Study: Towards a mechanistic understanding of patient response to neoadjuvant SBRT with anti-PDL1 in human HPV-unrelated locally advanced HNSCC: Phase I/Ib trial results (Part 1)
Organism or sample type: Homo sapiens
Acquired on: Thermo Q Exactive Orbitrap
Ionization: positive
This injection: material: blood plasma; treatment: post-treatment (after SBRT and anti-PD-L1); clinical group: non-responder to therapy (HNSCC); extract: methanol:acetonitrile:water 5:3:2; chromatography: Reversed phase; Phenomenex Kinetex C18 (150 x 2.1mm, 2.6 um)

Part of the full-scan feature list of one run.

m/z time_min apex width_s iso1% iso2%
97.515 0.04 3.0e4 8 - -
154.122 0.05 2.7e4 5 - -
121.040 0.05 2.5e4 4 - -
217.106 0.06 2.8e4 3 - -
224.011 0.06 2.7e4 4 - -
436.166 0.06 2.7e4 3 - -
253.216 0.07 2.7e4 8 - -
182.117 0.07 2.7e4 7 - -
174.976 0.07 2.6e4 3 - -
150.077 0.08 2.5e4 3 - -
632.191 0.09 3.0e4 2 - -
127.967 0.09 2.7e4 4 - -
215.164 0.09 2.3e4 2 - -
152.107 0.10 2.4e4 3 - -
200.092 0.11 3.4e4 27 - -
263.149 0.12 2.3e4 4 - -
134.060 0.13 2.1e4 3 - -
150.091 0.15 3.2e4 26 - -
138.995 0.15 3.4e4 10 - -
88.113 0.15 3.1e4 12 - -
133.101 0.15 2.7e4 6 - -
357.066 0.16 2.6e4 5 - -
171.076 0.16 2.5e4 6 - -
120.081 0.16 2.5e4 4 - -
73.533 0.16 2.3e4 4 - -
154.123 0.17 3.1e4 5 - -
176.030 0.17 3.0e4 3 - -
158.986 0.17 2.6e4 6 - -
126.956 0.17 2.6e4 4 - -
447.099 0.17 2.5e4 8 - -
232.980 0.17 3.1e4 11 - -
159.964 0.17 2.8e4 5 - -
120.066 0.17 2.3e4 3 - -
332.206 0.18 4.0e4 30 - -
90.977 0.18 3.1e4 6 - -
177.980 0.18 2.8e4 18 - -
227.022 0.18 2.7e4 4 - -
301.141 0.18 2.7e4 7 - -
233.982 0.20 2.8e4 8 - -
112.062 0.20 2.7e4 28 - -
146.030 0.21 2.6e4 2 - -
208.097 0.22 2.8e4 6 - -
157.974 0.22 2.7e4 9 - -
117.960 0.22 2.5e4 4 - -
109.065 0.23 2.9e4 27 - -
179.107 0.23 2.8e4 21 - -
171.076 0.23 2.5e4 8 - -
129.979 0.23 2.5e4 7 - -
107.086 0.24 2.8e4 9 - -
182.117 0.24 2.8e4 7 - -
186.112 0.24 2.7e4 3 - -
269.247 0.25 2.5e4 6 - -
301.141 0.26 3.2e4 7 - -
190.107 0.27 2.9e4 4 - -
163.112 0.27 2.6e4 3 - -
447.099 0.27 2.3e4 3 - -
179.092 0.27 3.5e4 25 - -
539.145 0.27 3.4e4 17 - -
357.066 0.27 3.2e4 2 - -
197.117 0.27 3.2e4 22 - -
157.050 0.27 3.1e4 11 - -
130.159 0.27 3.0e4 15 - -
172.018 0.27 3.0e4 7 - -
214.107 0.27 2.6e4 4 - -
75.045 0.27 2.4e4 7 - -
215.164 0.27 2.4e4 3 - -
146.060 0.28 2.4e4 2 - -
118.058 0.28 2.4e4 3 - -
95.050 0.28 2.4e4 4 - -
100.012 0.28 3.2e4 5 - -
172.169 0.28 2.2e4 11 - -
135.945 0.30 2.9e4 7 - -
126.046 0.30 2.7e4 19 - -
165.055 0.30 2.3e4 7 - -
237.221 0.32 2.8e4 6 - -
118.065 0.32 2.7e4 20 - -
120.081 0.32 2.4e4 3 - -
187.071 0.32 2.4e4 5 - -
152.082 0.32 2.3e4 4 - -
208.097 0.32 2.2e4 3 - -
85.048 0.32 2.1e4 7 - -
117.960 0.32 2.0e4 3 - -
154.123 0.33 2.7e4 6 - -
297.242 0.35 3.1e4 12 - -
103.087 0.35 2.8e4 3 - -
159.965 0.35 2.4e4 4 - -
138.986 0.36 2.6e4 5 - -
186.112 0.36 2.4e4 6 - -
667.176 0.37 3.3e4 2 - -
762.178 0.37 2.9e4 4 - -
146.030 0.37 2.7e4 5 - -
176.030 0.37 2.6e4 8 - -
113.108 0.37 2.2e4 3 - -
100.048 0.37 3.3e4 20 - -
211.133 0.37 3.1e4 14 - -
195.102 0.37 3.1e4 18 - -
374.097 0.37 3.0e4 12 - -
269.247 0.37 2.9e4 10 - -
129.091 0.37 2.6e4 12 - -
228.232 0.38 3.4e4 18 - -
